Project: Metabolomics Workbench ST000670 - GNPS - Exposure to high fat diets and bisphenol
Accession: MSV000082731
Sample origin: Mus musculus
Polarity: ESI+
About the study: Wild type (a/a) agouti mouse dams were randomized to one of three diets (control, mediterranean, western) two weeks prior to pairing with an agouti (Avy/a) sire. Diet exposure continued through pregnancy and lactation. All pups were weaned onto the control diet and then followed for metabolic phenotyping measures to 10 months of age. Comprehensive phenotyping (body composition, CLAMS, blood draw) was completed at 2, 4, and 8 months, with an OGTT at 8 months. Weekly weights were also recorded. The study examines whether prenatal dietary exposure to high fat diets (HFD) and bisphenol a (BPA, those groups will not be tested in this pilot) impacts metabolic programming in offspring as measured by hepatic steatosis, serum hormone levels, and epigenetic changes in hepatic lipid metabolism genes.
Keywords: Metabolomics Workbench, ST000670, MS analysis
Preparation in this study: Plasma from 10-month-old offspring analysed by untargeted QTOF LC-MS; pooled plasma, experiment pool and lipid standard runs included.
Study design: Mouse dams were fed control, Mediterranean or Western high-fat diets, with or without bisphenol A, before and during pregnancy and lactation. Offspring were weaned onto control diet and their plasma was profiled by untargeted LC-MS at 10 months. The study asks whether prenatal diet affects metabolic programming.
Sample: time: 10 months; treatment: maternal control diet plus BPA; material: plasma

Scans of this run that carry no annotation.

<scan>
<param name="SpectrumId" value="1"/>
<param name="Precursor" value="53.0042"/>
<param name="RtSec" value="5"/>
<Mz>53.0018 53.0103 53.0381</Mz>
<abundance>100 24 20</abundance>
</scan>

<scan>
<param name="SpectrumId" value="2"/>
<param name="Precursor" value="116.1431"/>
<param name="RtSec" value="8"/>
<Mz>57.0665 58.0639 60.0786 70.0643 74.0923 74.1021</Mz>
<abundance>6 9 6 4 100 34</abundance>
</scan>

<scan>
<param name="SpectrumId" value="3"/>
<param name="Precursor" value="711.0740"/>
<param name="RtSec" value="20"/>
<Mz>177.0322 179.0288 283.0324 285.0294 287.0262 336.0331 338.0302 340.0266 389.0323 391.0295 393.0262 442.0327 444.0297 446.0264 497.0295 499.0271 658.0267</Mz>
<abundance>13 10 11 15 4 51 100 36 5 14 7 9 36 25 17 17 4</abundance>
</scan>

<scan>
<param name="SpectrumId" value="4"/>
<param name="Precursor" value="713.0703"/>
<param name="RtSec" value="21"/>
<Mz>177.0429 179.0401 283.0496 285.0469 287.0435 336.0534 338.0508 340.0479 342.0443 391.0524 393.0502 395.0472 444.0567 446.0540 448.0508 497.0604 499.0573 501.0543 552.0605 607.0603 660.0627 713.0654</Mz>
<abundance>13 14 8 21 12 30 100 84 17 16 20 5 33 54 23 13 34 20 6 5 7 21</abundance>
</scan>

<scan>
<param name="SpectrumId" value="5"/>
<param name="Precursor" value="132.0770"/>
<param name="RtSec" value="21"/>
<Mz>69.0667 86.0923 90.0502</Mz>
<abundance>11 100 51</abundance>
</scan>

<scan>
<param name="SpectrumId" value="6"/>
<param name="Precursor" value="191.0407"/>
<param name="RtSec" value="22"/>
<Mz>114.8932 115.0685 116.8932 148.1109 162.0510 162.1136 191.0378</Mz>
<abundance>32 16 2 7 15 31 100</abundance>
</scan>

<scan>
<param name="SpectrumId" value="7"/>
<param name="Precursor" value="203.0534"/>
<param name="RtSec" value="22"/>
<Mz>104.9979 120.9655 191.0401 203.0523</Mz>
<abundance>6 100 6 34</abundance>
</scan>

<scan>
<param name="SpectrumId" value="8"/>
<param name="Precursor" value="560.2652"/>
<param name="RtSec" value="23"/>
<Mz>136.9393 202.9685 218.9418 234.9183 268.8304 268.9943 276.9022 284.9719 292.8748 300.9469 366.9751 382.9524 448.8169 448.9796 464.9521 487.2068 538.2733 538.8920 546.7912 546.9557 547.1642 560.2599</Mz>
<abundance>39 36 51 6 8 7 9 83 21 97 10 31 7 31 66 12 6 9 6 100 6 88</abundance>
</scan>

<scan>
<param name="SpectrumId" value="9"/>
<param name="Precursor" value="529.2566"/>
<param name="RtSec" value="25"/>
<Mz>136.9402 202.9687 234.9170 284.9722 332.8940 447.2520 448.9775 449.2524 469.2336 529.2541</Mz>
<abundance>3 6 3 14 3 20 7 9 100 12</abundance>
</scan>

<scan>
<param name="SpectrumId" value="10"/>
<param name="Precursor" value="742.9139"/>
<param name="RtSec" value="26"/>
<Mz>136.9395 218.9434 234.9160 300.9470 316.9207 332.8944 398.9211 414.8976 464.9535 480.9236 496.8986 546.9548 562.9279 578.8978 594.8776 633.2472 644.9313 660.9081 676.8802 692.8535 693.1729 742.9133</Mz>
<abundance>28 41 30 72 100 18 35 28 35 69 57 23 76 69 47 24 28 35 25 24 22 86</abundance>
</scan>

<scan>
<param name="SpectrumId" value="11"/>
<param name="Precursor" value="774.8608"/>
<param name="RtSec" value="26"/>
<Mz>136.9394 202.9709 218.9412 234.9157 300.9450 316.9193 332.8941 398.9219 464.9409 464.9641 480.9245 496.8980 512.8676 562.9305 578.8981 594.8737 633.2371 676.8785 692.8336 742.9095 742.9670 774.8538</Mz>
<abundance>31 23 37 38 78 99 40 45 20 24 77 69 25 47 100 73 35 42 32 95 20 61</abundance>
</scan>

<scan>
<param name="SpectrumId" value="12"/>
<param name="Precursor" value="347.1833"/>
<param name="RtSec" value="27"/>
<Mz>94.9313 96.9316 116.1405 136.9404 138.9383 140.9958 144.9284 144.9922 159.1345 166.9517 180.9631 216.9229 220.9691 260.9376 265.0280 302.0257 303.0420 347.1840</Mz>
<abundance>1 3 1 9 2 4 3 1 1 6 1 3 2 4 1 1 1 100</abundance>
</scan>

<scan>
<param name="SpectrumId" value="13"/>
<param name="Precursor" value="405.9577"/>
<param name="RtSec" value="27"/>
<Mz>106.0737 121.0629 147.0756 180.9659 244.9710 268.1266 275.2161 282.1049 302.0300 318.9539 346.0217 347.0195 347.1295 347.1407 347.1825 353.2434 360.9511 371.2576 388.1827 388.2188 389.1941 405.9592</Mz>
<abundance>6 7 9 5 6 6 14 7 8 7 42 33 18 9 100 5 10 13 59 8 14 39</abundance>
</scan>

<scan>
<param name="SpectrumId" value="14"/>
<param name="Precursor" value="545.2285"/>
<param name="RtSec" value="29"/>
<Mz>355.2681 373.2739 435.2414 453.2575 469.1611 469.2434 485.2067 497.1759 513.2462 513.2814 513.3326 545.2324</Mz>
<abundance>23 6 7 69 23 8 100 7 3 14 3 4</abundance>
</scan>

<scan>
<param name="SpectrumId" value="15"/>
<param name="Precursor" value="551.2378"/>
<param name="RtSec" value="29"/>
<Mz>355.2636 425.1436 449.2749 453.1760 453.2591 469.1661 469.2316 471.2642 485.2079 513.2524 513.3066 545.1702 551.2368</Mz>
<abundance>10 5 3 7 36 15 19 3 100 7 4 10 19</abundance>
</scan>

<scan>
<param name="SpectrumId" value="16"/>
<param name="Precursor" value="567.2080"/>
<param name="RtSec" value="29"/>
<Mz>160.9013 311.2427 355.2655 425.1399 447.1120 453.1784 453.2440 453.2615 465.2583 469.1357 469.1658 469.2269 485.2101 513.2528 545.1744 545.3230 551.1588 551.2022 551.2438 551.3207 551.3499 567.2123</Mz>
<abundance>9 8 10 10 8 11 14 37 6 8 6 13 100 6 10 19 13 8 45 42 14 24</abundance>
</scan>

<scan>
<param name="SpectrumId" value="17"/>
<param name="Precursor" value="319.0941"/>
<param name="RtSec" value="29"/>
<Mz>94.9299 136.9395 138.9384 160.9019 165.0912 179.0910 214.1770 220.9437 236.9121 301.2037 319.0919</Mz>
<abundance>8 10 18 4 2 2 5 8 4 12 100</abundance>
</scan>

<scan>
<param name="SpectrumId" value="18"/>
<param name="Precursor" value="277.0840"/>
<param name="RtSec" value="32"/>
<Mz>55.0609 98.9812 121.1006 228.1960 231.1590 249.0695 250.1774 260.1682 266.1508 266.1747 277.0840</Mz>
<abundance>3 5 4 14 8 4 92 6 86 23 100</abundance>
</scan>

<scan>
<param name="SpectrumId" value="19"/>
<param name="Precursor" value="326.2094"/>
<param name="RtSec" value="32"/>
<Mz>59.0519 133.0655 193.1569 228.1962 250.1811 265.3133 266.1512 276.9040 277.0816 277.1701 277.2153 291.1939 309.2131 309.2269 326.2080</Mz>
<abundance>1 3 2 5 7 1 16 2 20 6 2 1 3 5 100</abundance>
</scan>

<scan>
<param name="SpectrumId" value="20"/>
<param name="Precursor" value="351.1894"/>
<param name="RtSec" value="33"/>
<Mz>186.9976 268.9918 269.0633 277.0832 277.1835 326.2086 326.2398 351.1908</Mz>
<abundance>5 7 3 6 5 100 4 11</abundance>
</scan>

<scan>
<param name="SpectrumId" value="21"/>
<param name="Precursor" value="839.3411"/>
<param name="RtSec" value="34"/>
<Mz>425.1352 453.1670 839.3373</Mz>
<abundance>22 100 11</abundance>
</scan>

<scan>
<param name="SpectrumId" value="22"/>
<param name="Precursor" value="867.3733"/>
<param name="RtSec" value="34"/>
<Mz>451.7227 453.1650 454.0570 454.0777 454.2436 454.3799 454.4095 454.5548 454.7213 454.8798 455.0563 867.3654</Mz>
<abundance>4 100 8 4 7 7 7 20 13 9 7 24</abundance>
</scan>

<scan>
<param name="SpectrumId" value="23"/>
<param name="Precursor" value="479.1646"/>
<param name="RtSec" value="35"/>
<Mz>119.0855 135.0795 281.1374 415.2101 460.2690 479.1629</Mz>
<abundance>9 10 7 80 100 14</abundance>
</scan>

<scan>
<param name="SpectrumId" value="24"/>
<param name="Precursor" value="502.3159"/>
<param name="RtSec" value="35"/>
<Mz>88.0761 88.1132 119.0851 415.2113 460.2664 479.1626 502.3141</Mz>
<abundance>3 71 2 13 18 6 100</abundance>
</scan>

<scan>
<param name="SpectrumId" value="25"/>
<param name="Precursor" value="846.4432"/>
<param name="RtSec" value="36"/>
<Mz>119.0859 135.0805 281.1389 415.2110 432.2375 846.4407</Mz>
<abundance>14 5 12 100 48 28</abundance>
</scan>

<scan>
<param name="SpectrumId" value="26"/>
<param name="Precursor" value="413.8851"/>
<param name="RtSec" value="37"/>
<Mz>119.0861 135.1161 189.1291 215.1770 261.1873 275.2036 297.1205 357.2786 360.2848 397.1968 397.2257</Mz>
<abundance>5 3 4 5 9 12 3 100 5 50 5</abundance>
</scan>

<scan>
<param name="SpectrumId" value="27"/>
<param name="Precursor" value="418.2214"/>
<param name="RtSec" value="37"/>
<Mz>115.0531 118.0732 119.0857 120.0886 121.0924 122.0933 135.0777 136.0914 209.0812 247.1696 357.2790 397.2007 397.2159 414.2119 414.2624 418.2199</Mz>
<abundance>10 12 100 78 43 11 13 11 4 6 73 50 12 65 7 95</abundance>
</scan>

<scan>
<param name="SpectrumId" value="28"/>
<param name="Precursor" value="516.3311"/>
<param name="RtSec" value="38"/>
<Mz>60.0819 102.1278 119.0853 281.1394 415.2079 416.2232 417.2135 431.2527 453.1646 462.2670 471.1628 513.1811 514.1860 514.3154 516.3311</Mz>
<abundance>3 100 4 3 7 3 5 3 4 9 4 20 20 76 87</abundance>
</scan>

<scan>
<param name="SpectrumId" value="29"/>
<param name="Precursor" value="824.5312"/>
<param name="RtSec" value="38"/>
<Mz>119.0851 135.0800 281.1379 415.2110 432.2360 437.1906 438.1946 454.1738 514.3134 516.3287 599.4354 616.4625 824.5299</Mz>
<abundance>15 4 7 100 70 14 15 3 9 16 7 32 18</abundance>
</scan>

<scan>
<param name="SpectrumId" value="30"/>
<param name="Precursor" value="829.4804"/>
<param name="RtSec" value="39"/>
<Mz>414.2129 415.2123 432.2362 437.1926 438.1929 616.4603 824.5275 829.4863</Mz>
<abundance>9 56 22 100 8 6 6 26</abundance>
</scan>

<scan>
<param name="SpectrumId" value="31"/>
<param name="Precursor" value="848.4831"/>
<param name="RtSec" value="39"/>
<Mz>119.0854 120.0888 135.0798 281.1375 282.1411 415.2116 416.2156 417.2185 432.2376 433.2417 434.2447 437.1931</Mz>
<abundance>15 6 4 6 4 67 100 62 34 54 35 5</abundance>
</scan>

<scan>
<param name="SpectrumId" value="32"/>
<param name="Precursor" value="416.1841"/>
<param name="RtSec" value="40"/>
<Mz>119.0858 120.0890 135.0799 136.0835</Mz>
<abundance>100 60 8 5</abundance>
</scan>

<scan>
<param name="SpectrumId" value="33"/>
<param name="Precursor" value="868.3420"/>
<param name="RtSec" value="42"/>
<Mz>453.1653 454.1698</Mz>
<abundance>100 85</abundance>
</scan>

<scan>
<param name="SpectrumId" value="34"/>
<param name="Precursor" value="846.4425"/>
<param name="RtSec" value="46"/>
<Mz>119.0859 281.1389 415.2118 432.2392 846.4439</Mz>
<abundance>8 6 100 33 14</abundance>
</scan>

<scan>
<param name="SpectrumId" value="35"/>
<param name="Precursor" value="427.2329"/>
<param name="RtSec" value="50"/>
<Mz>59.0622 147.1122 175.0136 214.1666 227.0482 241.2109 257.0605 283.1765 313.1211 341.0403 355.2747 356.2687 369.1852 369.2236 369.2683 373.1746 374.2823 410.2879 410.3148 427.2357</Mz>
<abundance>59 2 6 3 6 2 7 3 57 2 3 20 43 3 2 9 7 4 4 100</abundance>
</scan>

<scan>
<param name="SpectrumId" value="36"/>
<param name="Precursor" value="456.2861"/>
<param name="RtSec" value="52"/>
<Mz>88.1129 453.1673 456.2798</Mz>
<abundance>5 100 11</abundance>
</scan>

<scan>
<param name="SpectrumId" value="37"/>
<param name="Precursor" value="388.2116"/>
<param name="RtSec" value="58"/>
<Mz>119.0849 134.0665 145.0999 157.1014 159.1151 163.0738 173.0953 173.1304 175.0155 185.1311 203.1449 221.1537 231.0756 259.0687 315.1339 343.1328 343.2263 343.2459 353.2667 371.1975 371.3096 388.2118</Mz>
<abundance>4 4 4 4 6 22 4 4 26 13 6 7 4 4 64 6 15 5 5 100 5 45</abundance>
</scan>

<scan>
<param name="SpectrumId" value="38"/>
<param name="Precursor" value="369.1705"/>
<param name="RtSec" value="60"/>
<Mz>133.0644 145.1015 158.0711 173.0959 194.0663 278.0859 321.1501 321.2398 352.1686 369.1656</Mz>
<abundance>14 7 5 17 4 3 4 100 5 7</abundance>
</scan>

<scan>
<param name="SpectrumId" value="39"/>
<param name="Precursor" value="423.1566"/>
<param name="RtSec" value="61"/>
<Mz>263.1288 287.1431 321.2391 343.1276 346.0106 350.1031 397.1987 406.1616 414.2227 414.2397 421.1435 421.1716 421.1965 421.2182 421.2748 421.2919 423.1550</Mz>
<abundance>24 2 2 4 3 8 14 2 11 15 4 16 44 6 1 2 100</abundance>
</scan>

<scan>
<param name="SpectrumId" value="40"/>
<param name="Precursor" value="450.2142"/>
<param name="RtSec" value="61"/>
<Mz>119.0843 135.0787 223.1692 285.1847 301.2518 319.2681 341.2896 349.0946 359.2948 373.3126 383.2947 397.2022 397.3098 401.3056 405.1556 419.3134 421.1745 421.2220 423.1561 433.1763 436.3399 450.2161</Mz>
<abundance>53 9 7 11 22 21 16 25 11 9 27 19 8 39 11 40 27 16 100 70 56 47</abundance>
</scan>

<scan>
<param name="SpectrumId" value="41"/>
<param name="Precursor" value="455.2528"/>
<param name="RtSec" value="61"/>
<Mz>59.0623 135.0812 293.0323 313.2409 349.0952 383.2939 397.2044 397.3117 401.3062 405.1582 419.3145 421.1854 423.1557 433.1749 436.1506 436.1791 436.3371 450.1944 450.2146 450.2879 453.6898 455.2518</Mz>
<abundance>49 5 6 11 14 10 5 7 17 17 32 6 39 82 9 8 20 11 28 27 9 100</abundance>
</scan>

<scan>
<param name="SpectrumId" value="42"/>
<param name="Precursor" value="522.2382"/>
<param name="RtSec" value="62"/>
<Mz>119.0484 260.9939 337.0255 385.1703 393.0865 441.2272 449.1483 450.2928 453.1447 455.1672 455.2515 455.2935 469.2546 486.2981 486.3797 505.2219</Mz>
<abundance>5 9 8 3 34 4 100 3 3 21 7 4 7 24 6 25</abundance>
</scan>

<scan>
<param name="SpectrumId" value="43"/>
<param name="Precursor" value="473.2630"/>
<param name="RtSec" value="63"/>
<Mz>59.0631 184.0728 450.2979 468.3093 473.2639</Mz>
<abundance>26 36 8 100 47</abundance>
</scan>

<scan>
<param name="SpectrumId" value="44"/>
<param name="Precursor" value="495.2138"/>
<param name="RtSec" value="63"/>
<Mz>104.1078 124.9995 184.0727 185.0753 349.1719 450.2979 468.3073 473.2640 473.3495 477.3157 495.2130</Mz>
<abundance>5 5 73 21 5 8 100 80 3 15 42</abundance>
</scan>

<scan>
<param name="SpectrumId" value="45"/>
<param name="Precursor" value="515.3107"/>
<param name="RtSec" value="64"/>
<Mz>59.0624 161.1305 261.1122 263.1283 439.2485 457.2608 468.3139 495.2159 495.3256 495.3460 502.3139 515.3117</Mz>
<abundance>18 4 9 8 12 21 3 5 5 3 100 73</abundance>
</scan>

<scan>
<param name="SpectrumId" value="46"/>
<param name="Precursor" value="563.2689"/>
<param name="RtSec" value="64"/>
<Mz>184.0730 500.3154 518.3262 524.3113 525.1794 542.3226 563.2708</Mz>
<abundance>15 4 28 9 8 100 13</abundance>
</scan>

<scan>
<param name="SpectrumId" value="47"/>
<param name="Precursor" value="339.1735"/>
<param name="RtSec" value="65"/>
<Mz>127.0851 129.0670 133.0627 157.0985 159.1145 187.1131 227.0471 256.1648 274.9771 283.1105 292.9889 337.1804 337.2134 337.2326 337.2676 339.1780</Mz>
<abundance>9 5 45 20 12 27 44 7 12 33 4 13 100 15 13 43</abundance>
</scan>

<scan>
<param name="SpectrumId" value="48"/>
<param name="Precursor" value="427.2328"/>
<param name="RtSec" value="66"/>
<Mz>59.0620 133.0633 157.0985 187.1085 262.9818 298.1718 313.2385 327.0771 327.1053 337.2082 344.2184 344.3205 355.1112 372.3099 427.2392</Mz>
<abundance>35 3 3 5 4 3 7 21 3 7 6 3 11 100 23</abundance>
</scan>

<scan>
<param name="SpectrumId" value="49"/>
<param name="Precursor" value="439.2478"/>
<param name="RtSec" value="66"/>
<Mz>119.0839 133.0636 133.1018 313.2336 327.0803 329.1153 337.1815 344.2564 344.9847 355.1059 368.3057 372.3096 410.2958 427.2204 427.2398 427.2502 427.2721 427.3179 427.3625 439.2436</Mz>
<abundance>21 4 7 12 4 4 16 4 4 9 16 100 9 5 20 7 12 10 10 12</abundance>
</scan>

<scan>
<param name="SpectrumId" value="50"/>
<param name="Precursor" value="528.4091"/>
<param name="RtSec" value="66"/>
<Mz>184.0733 476.3157 494.3241 528.4088</Mz>
<abundance>44 11 100 13</abundance>
</scan>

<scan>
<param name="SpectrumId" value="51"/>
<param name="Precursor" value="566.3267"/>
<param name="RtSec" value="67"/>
<Mz>146.9814 184.0716 327.1977 335.2606 361.2737 383.2502 437.2028 476.3115 481.2343 493.1723 494.3223 507.2474 511.3812 528.4104 540.3099 540.4103 566.3222</Mz>
<abundance>12 8 4 3 5 5 2 5 41 3 45 26 3 15 73 6 100</abundance>
</scan>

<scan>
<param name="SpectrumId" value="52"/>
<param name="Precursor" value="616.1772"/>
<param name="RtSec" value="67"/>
<Mz>184.0731 550.3307 557.1647 568.3409 616.1763</Mz>
<abundance>48 5 11 100 71</abundance>
</scan>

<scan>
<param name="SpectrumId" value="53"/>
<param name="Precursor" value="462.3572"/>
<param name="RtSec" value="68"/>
<Mz>133.0647 135.0800 145.1003 149.0968 199.1123 207.1001 223.1696 263.1257 397.2015 417.2179 445.3328 462.3573</Mz>
<abundance>6 13 5 3 5 20 6 28 100 4 8 10</abundance>
</scan>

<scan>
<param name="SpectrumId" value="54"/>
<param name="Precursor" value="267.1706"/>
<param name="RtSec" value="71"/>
<Mz>98.9840 149.0227 155.0457 211.1093 267.1697</Mz>
<abundance>100 24 43 69 55</abundance>
</scan>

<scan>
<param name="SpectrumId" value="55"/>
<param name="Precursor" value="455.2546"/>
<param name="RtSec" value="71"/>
<Mz>59.0624 133.0628 135.0797 157.1003 171.1172 199.1110 207.1039 263.1284 264.1317 397.2008 398.2010 398.2227 398.3259 435.1537 435.1736 442.2596 442.3562 455.2494</Mz>
<abundance>44 3 6 5 4 4 19 40 5 100 37 10 42 19 8 28 54 30</abundance>
</scan>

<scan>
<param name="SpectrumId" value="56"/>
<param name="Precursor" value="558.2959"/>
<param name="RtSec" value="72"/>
<Mz>162.9548 184.0733 337.2764 473.2080 494.3262 499.2188 512.3345 532.2779 532.3870 558.2942</Mz>
<abundance>5 1 1 5 1 24 16 28 4 100</abundance>
</scan>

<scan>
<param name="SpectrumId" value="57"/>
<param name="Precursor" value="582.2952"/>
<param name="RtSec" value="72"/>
<Mz>162.9559 473.2097 499.2224 512.3334 523.2202 532.2827 558.2947 582.2953</Mz>
<abundance>4 2 13 5 26 7 56 100</abundance>
</scan>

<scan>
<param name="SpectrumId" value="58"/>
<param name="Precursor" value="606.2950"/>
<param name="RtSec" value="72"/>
<Mz>104.1060 407.2533 523.2235 531.2476 547.2223 558.2906 582.2962 590.3207 606.2932</Mz>
<abundance>4 4 6 56 17 4 19 100 90</abundance>
</scan>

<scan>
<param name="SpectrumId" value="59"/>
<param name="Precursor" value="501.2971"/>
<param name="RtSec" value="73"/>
<Mz>59.0612 184.0732 283.1734 464.3096 464.3212 465.3634 482.3253 482.4137 501.2919</Mz>
<abundance>5 70 5 5 5 7 100 7 18</abundance>
</scan>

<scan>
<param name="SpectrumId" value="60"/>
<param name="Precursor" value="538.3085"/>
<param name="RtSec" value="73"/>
<Mz>337.2702 354.2806 385.2727 467.2776 482.3225 508.2803 526.2924 526.3322</Mz>
<abundance>4 4 90 5 16 11 100 24</abundance>
</scan>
